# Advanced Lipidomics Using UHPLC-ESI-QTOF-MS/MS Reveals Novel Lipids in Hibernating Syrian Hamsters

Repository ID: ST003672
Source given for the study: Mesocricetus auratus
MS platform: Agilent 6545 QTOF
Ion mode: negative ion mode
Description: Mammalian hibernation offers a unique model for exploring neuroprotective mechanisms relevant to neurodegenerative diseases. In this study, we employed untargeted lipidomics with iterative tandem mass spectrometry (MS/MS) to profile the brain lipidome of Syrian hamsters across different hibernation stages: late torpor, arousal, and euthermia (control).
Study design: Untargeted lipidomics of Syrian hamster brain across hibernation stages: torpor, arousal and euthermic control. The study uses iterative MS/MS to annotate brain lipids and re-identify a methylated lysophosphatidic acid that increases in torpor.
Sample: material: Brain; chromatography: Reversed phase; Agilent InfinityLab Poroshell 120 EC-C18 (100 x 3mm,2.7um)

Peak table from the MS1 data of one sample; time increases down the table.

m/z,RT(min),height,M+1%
171.066,7.48,9.7e2,-
1175.774,7.48,6.4e2,91
395.313,7.49,1.4e3,-
285.270,7.49,1.2e3,-
770.533,7.50,2.6e3,45
869.599,7.50,1.1e3,58
951.602,7.50,6.5e2,53
1036.568,7.51,1.0e3,-
1118.570,7.51,6.0e2,-
687.496,7.51,6.9e2,-
788.599,7.52,2.1e3,29
954.565,7.53,2.2e3,-
797.533,7.53,1.9e3,57
719.545,7.53,7.7e2,-
873.566,7.53,2.7e3,-
297.243,7.53,1.1e3,-
955.569,7.54,1.3e3,-
795.536,7.55,1.0e3,34
874.568,7.55,9.7e2,-
110.007,7.55,7.0e2,-
421.297,7.56,6.2e2,-
794.533,7.56,2.0e3,-
1037.571,7.57,6.0e2,-
983.019,7.59,8.7e2,-
808.510,7.60,2.3e3,44
87.045,7.60,9.7e2,-
501.416,7.60,1.9e3,-
890.512,7.60,1.1e3,-
398.265,7.60,3.8e3,-
502.418,7.61,6.4e2,-
279.232,7.62,7.1e2,-
926.513,7.62,1.9e3,-
111.004,7.62,1.2e3,-
1008.515,7.62,8.4e2,-
870.504,7.62,5.9e2,-
808.548,7.64,2.9e3,-
846.512,7.64,6.5e2,-
927.516,7.65,9.8e2,-
809.551,7.65,1.7e3,-
891.516,7.65,6.7e2,-
972.515,7.65,6.0e2,72
711.496,7.69,8.2e2,-
156.943,7.69,6.6e2,-
425.363,7.70,7.1e2,-
512.352,7.71,6.3e2,-
1004.580,7.71,6.1e2,-
411.347,7.71,7.3e2,-
810.586,7.72,1.0e3,-
842.581,7.72,7.7e2,-
932.574,7.72,1.5e3,57
724.572,7.72,7.3e2,53
812.538,7.72,6.8e2,59
810.528,7.73,2.4e3,-
923.581,7.73,7.9e2,-
353.342,7.73,6.7e2,-
451.328,7.73,6.5e2,-
607.494,7.73,9.3e2,40
841.578,7.74,2.5e3,-
784.593,7.74,1.8e3,-
922.578,7.74,1.3e3,-
785.596,7.75,1.0e3,-
620.525,7.75,1.2e3,-
117.019,7.75,6.4e2,-
811.531,7.76,1.1e3,-
983.019,7.76,9.9e2,-
743.484,7.77,8.4e2,-
663.487,7.78,1.1e3,-
832.510,7.78,8.8e2,-
225.160,7.79,2.2e3,-
879.592,7.79,8.9e2,-
787.594,7.79,6.8e2,-
468.281,7.79,1.8e3,-
737.512,7.79,1.4e3,-
143.991,7.79,6.4e2,-
299.258,7.79,5.9e2,-
98.939,7.80,8.1e2,-
519.281,7.81,7.8e2,-
958.588,7.81,1.0e3,-
798.564,7.84,7.1e2,-
763.596,7.85,9.4e2,-
614.535,7.85,6.9e2,-
65.002,7.85,8.3e2,-
79.965,7.85,7.2e2,-
102.964,7.85,7.2e2,-
185.081,7.87,7.1e2,-
96.960,7.87,5.9e2,-
382.377,7.90,1.3e3,-
176.949,7.90,6.9e2,-
582.510,7.92,1.2e3,41
124.967,7.92,7.7e2,-
997.012,7.93,7.7e2,-
817.578,7.94,3.2e3,-
818.581,7.95,8.8e2,-
853.506,7.96,6.3e2,-
902.513,7.96,9.1e2,56
740.513,7.96,1.2e3,27
899.580,7.96,1.1e3,-
981.583,7.96,5.9e2,-
820.510,7.97,2.1e3,-
787.421,7.97,9.7e2,60
89.024,7.97,7.5e2,-
802.537,7.98,5.9e2,-
771.500,7.98,1.2e3,-
1015.507,7.98,9.8e2,-
898.578,7.98,1.6e3,-
801.489,7.98,1.5e3,-
851.502,7.99,3.5e3,48
934.508,7.99,1.0e3,29
797.532,7.99,1.0e3,-
821.512,8.00,9.6e2,-
796.530,8.00,2.7e3,-
933.505,8.01,1.6e3,-
609.239,8.01,6.6e2,-
772.477,8.01,7.5e2,49
802.493,8.01,6.5e2,-
187.097,8.02,8.5e2,-
667.514,8.03,7.5e2,-
775.597,8.03,1.0e3,-
285.181,8.03,1.3e3,-
760.593,8.03,6.1e2,77
154.947,8.04,6.4e2,-
776.601,8.05,6.8e2,-
102.932,8.05,6.9e2,-
877.590,8.05,2.4e3,37
142.020,8.05,6.8e2,-
917.582,8.06,6.1e2,-
185.081,8.06,7.6e2,-
517.298,8.07,6.6e2,-
468.282,8.08,1.6e3,-
728.523,8.08,8.0e2,-
837.581,8.08,1.2e3,-
916.579,8.08,9.0e2,-
676.499,8.10,9.5e2,-
185.154,8.11,6.0e2,-
89.025,8.11,6.3e2,-
675.496,8.12,2.0e3,-
821.500,8.12,7.8e2,-
778.559,8.13,2.2e3,47
1006.009,8.14,5.9e2,-
345.015,8.16,7.2e2,-
863.596,8.16,6.1e2,-
877.518,8.17,6.1e2,87
131.035,8.18,8.6e2,-
715.517,8.20,2.7e3,25
775.528,8.22,1.4e3,-
742.538,8.22,9.6e2,-
764.520,8.22,8.4e2,52
132.923,8.23,7.8e2,-
776.529,8.23,7.6e2,41
823.548,8.24,1.4e3,-
819.515,8.24,1.0e3,-
761.540,8.25,1.7e3,44
593.019,8.25,9.7e2,-
352.999,8.25,6.2e2,-
941.003,8.26,2.4e3,-
172.998,8.26,7.4e2,-
739.518,8.26,2.0e3,-
188.959,8.26,6.3e2,-
755.541,8.27,8.6e2,-
80.917,8.29,6.3e2,-
158.938,8.29,6.0e2,-
608.525,8.29,1.5e3,47
754.538,8.30,2.1e3,-
866.520,8.33,5.9e2,-
784.518,8.33,1.1e3,37
888.569,8.33,6.1e2,-
704.521,8.35,7.7e2,-
837.549,8.36,3.0e3,-
783.514,8.36,2.1e3,-
865.517,8.36,9.5e2,-
982.994,8.36,1.6e3,-
469.026,8.36,1.2e3,-
182.970,8.37,6.2e2,-
854.591,8.37,1.5e3,-
887.567,8.37,1.2e3,-
838.552,8.38,1.5e3,-
768.554,8.38,3.4e3,48
804.575,8.38,2.4e3,-
805.578,8.40,1.5e3,31
555.441,8.40,6.3e2,-
509.376,8.41,6.2e2,-
878.602,8.43,3.4e3,54
860.592,8.43,1.8e3,-
352.998,8.43,6.0e2,-
551.012,8.43,6.0e2,-
228.938,8.44,7.9e2,-
147.004,8.44,1.1e3,-
101.967,8.44,1.2e3,-
861.595,8.44,9.8e2,43
180.975,8.45,7.8e2,-
217.002,8.45,1.0e3,-
792.553,8.45,6.9e2,-
521.274,8.49,9.8e2,-
910.517,8.50,6.7e2,54
774.528,8.50,1.2e3,-
747.515,8.51,3.0e3,-
828.515,8.51,1.6e3,-
842.590,8.51,6.5e2,67
776.524,8.52,6.9e2,-
788.558,8.52,8.8e2,-
790.531,8.52,7.1e2,-
102.965,8.52,6.5e2,-
481.426,8.53,1.3e3,-
223.020,8.53,9.2e2,-
889.616,8.53,8.5e2,-
471.280,8.53,6.9e2,-
312.171,8.53,5.9e2,-
168.972,8.54,2.1e3,-
748.517,8.54,7.8e2,-
889.639,8.54,6.0e2,-
829.518,8.54,6.5e2,-
729.534,8.55,6.3e2,-
787.556,8.55,1.8e3,-
116.928,8.55,1.5e3,-
443.259,8.57,5.9e2,-
470.278,8.57,1.9e3,-
751.528,8.58,1.8e3,-
123.969,8.58,6.0e2,-
143.991,8.59,7.4e2,-
752.530,8.59,9.4e2,35
146.967,8.59,7.9e2,-
946.573,8.60,8.8e2,-
1027.570,8.60,5.9e2,-
167.975,8.60,7.9e2,-
172.830,8.61,6.1e2,-
865.579,8.62,1.6e3,46
945.567,8.64,1.1e3,-
892.606,8.64,9.1e2,-
836.544,8.65,1.4e3,-
675.021,8.65,5.9e2,-
858.525,8.66,6.0e2,-
170.833,8.66,6.7e2,-
715.973,8.70,9.1e2,-
469.300,8.70,8.1e2,-
838.546,8.70,7.2e2,-
878.602,8.71,1.1e3,-
482.297,8.71,6.6e2,-
838.596,8.72,2.3e3,-
837.544,8.72,1.5e3,-
889.581,8.72,6.4e2,-
813.570,8.73,5.9e2,-
839.595,8.74,6.8e2,-
874.534,8.75,1.5e3,-
782.567,8.75,1.2e3,41
858.581,8.75,8.6e2,-
879.605,8.75,6.5e2,49
830.603,8.75,1.1e3,38
788.586,8.75,1.7e3,63
809.595,8.75,1.6e3,-
1070.594,8.75,6.4e2,63
827.601,8.76,1.9e3,-
902.566,8.76,2.2e3,66
857.579,8.76,2.1e3,-
824.586,8.76,1.8e3,-
906.589,8.76,1.3e3,-
989.595,8.76,9.1e2,-
768.580,8.76,6.7e2,-
808.592,8.77,3.6e3,-
966.610,8.77,2.1e3,51
822.510,8.77,7.4e2,-
1112.582,8.77,6.2e2,-
740.523,8.77,6.0e2,-
842.613,8.77,6.7e2,53
870.645,8.77,6.3e2,72
825.588,8.78,1.0e3,-
764.523,8.78,1.2e3,-
875.536,8.78,1.0e3,45
804.548,8.78,6.1e2,-
826.547,8.79,7.3e2,-
988.591,8.79,1.6e3,-
183.005,8.79,6.3e2,-
907.592,8.79,6.2e2,-
468.282,8.80,2.0e3,-
98.939,8.80,7.0e2,-
824.508,8.80,6.9e2,-
749.532,8.81,8.5e2,-
748.527,8.81,1.1e3,-
904.617,8.83,1.2e3,-
765.525,8.83,6.5e2,-
864.609,8.84,9.4e2,-
176.949,8.84,5.9e2,-
511.017,8.84,1.3e3,-
142.020,8.85,5.9e2,-
905.620,8.85,7.0e2,-
61.989,8.86,3.1e3,-
101.967,8.86,8.8e2,-
116.972,8.87,7.4e2,-
347.011,8.88,1.7e3,-
158.975,8.89,1.0e3,-
696.486,8.90,1.1e3,-
616.430,8.90,9.4e2,55
167.975,8.90,7.5e2,-
182.970,8.90,7.4e2,-
156.943,8.90,6.0e2,-
668.455,8.91,9.3e2,-
669.457,8.92,6.6e2,-
821.778,8.92,7.0e2,-
697.489,8.92,7.0e2,-
84.011,8.93,1.2e3,-
983.020,8.93,8.9e2,-
722.512,8.93,3.4e3,44
582.508,8.93,6.6e2,-
804.515,8.94,7.9e2,-
792.744,8.94,6.1e2,61
601.506,8.94,2.6e3,30
652.504,8.95,1.1e3,-
537.507,8.95,3.6e3,-
820.775,8.95,8.5e2,-
439.378,8.96,5.9e2,-
621.523,8.96,2.1e3,-
441.262,8.96,6.4e2,-
624.524,8.97,8.0e2,-
411.347,8.97,6.1e2,-
702.515,8.97,8.3e2,-
1118.627,8.97,7.7e2,-
830.490,8.98,1.0e3,48
538.510,8.98,8.5e2,-
117.019,8.98,6.2e2,-
1036.623,8.98,1.6e3,38
975.599,8.98,7.6e2,59
701.511,8.99,1.6e3,-
1117.623,8.99,1.1e3,-
752.522,8.99,7.1e2,53
897.609,8.99,9.2e2,63
890.599,8.99,7.6e2,-
811.592,8.99,1.2e3,-
624.505,8.99,8.7e2,56
979.611,8.99,7.4e2,-
893.597,9.00,1.7e3,59
983.019,9.00,9.0e2,-
726.505,9.00,8.7e2,65
775.548,9.00,3.0e3,51
1035.620,9.00,2.8e3,-
644.502,9.01,8.5e2,-
815.606,9.01,3.0e3,43
408.284,9.01,7.3e2,-
110.007,9.01,6.5e2,-
812.596,9.01,6.2e2,66
671.502,9.01,5.9e2,-
813.531,9.02,7.8e2,55
1520.208,9.02,7.3e2,83
299.258,9.02,6.1e2,-
765.567,9.02,1.2e3,57
715.575,9.02,8.1e2,-
154.947,9.02,6.6e2,-
847.569,9.03,6.2e2,-
814.606,9.03,9.9e2,-
763.527,9.04,7.4e2,-
715.525,9.04,6.0e2,-
1605.175,9.06,8.9e2,86
1525.177,9.06,7.3e2,-
877.579,9.06,6.0e2,-
639.567,9.07,5.9e2,-
1524.175,9.08,1.4e3,-
110.008,9.08,6.5e2,-
287.993,9.08,6.5e2,-
1523.171,9.09,1.4e3,-
174.953,9.09,7.1e2,-
772.557,9.10,9.1e2,-
890.555,9.10,8.0e2,-
770.531,9.10,7.7e2,-
1528.141,9.10,1.1e3,-
1610.143,9.10,6.2e2,-
1526.136,9.11,2.3e3,-
768.531,9.11,1.3e3,-
839.562,9.11,1.1e3,-
796.584,9.11,7.7e2,-
730.472,9.11,7.2e2,-
819.574,9.11,1.4e3,-
1608.139,9.12,1.1e3,99
239.067,9.12,1.1e3,-
795.582,9.13,3.3e3,-
983.018,9.13,1.0e3,-
817.574,9.13,8.8e2,-
877.581,9.14,8.1e2,-
89.024,9.14,6.8e2,-
1527.138,9.14,1.9e3,-
833.452,9.14,1.0e3,-
748.528,9.14,8.7e2,-
1040.590,9.14,6.8e2,-
896.560,9.15,1.1e3,-
769.535,9.15,6.9e2,-
830.526,9.15,6.1e2,-
838.559,9.15,1.6e3,-
718.538,9.15,6.8e2,-
1038.584,9.16,2.7e3,-
411.275,9.16,7.0e2,-
897.564,9.16,6.4e2,-
876.584,9.16,3.3e3,-
850.533,9.17,8.2e2,-
729.468,9.18,1.3e3,-
471.334,9.18,8.9e2,-
877.553,9.18,6.7e2,-
978.563,9.18,7.1e2,-
828.619,9.18,7.5e2,-
811.471,9.19,6.4e2,-
915.456,9.19,6.1e2,-
768.598,9.19,2.0e3,64
687.543,9.20,7.6e2,-
1120.586,9.20,1.0e3,52
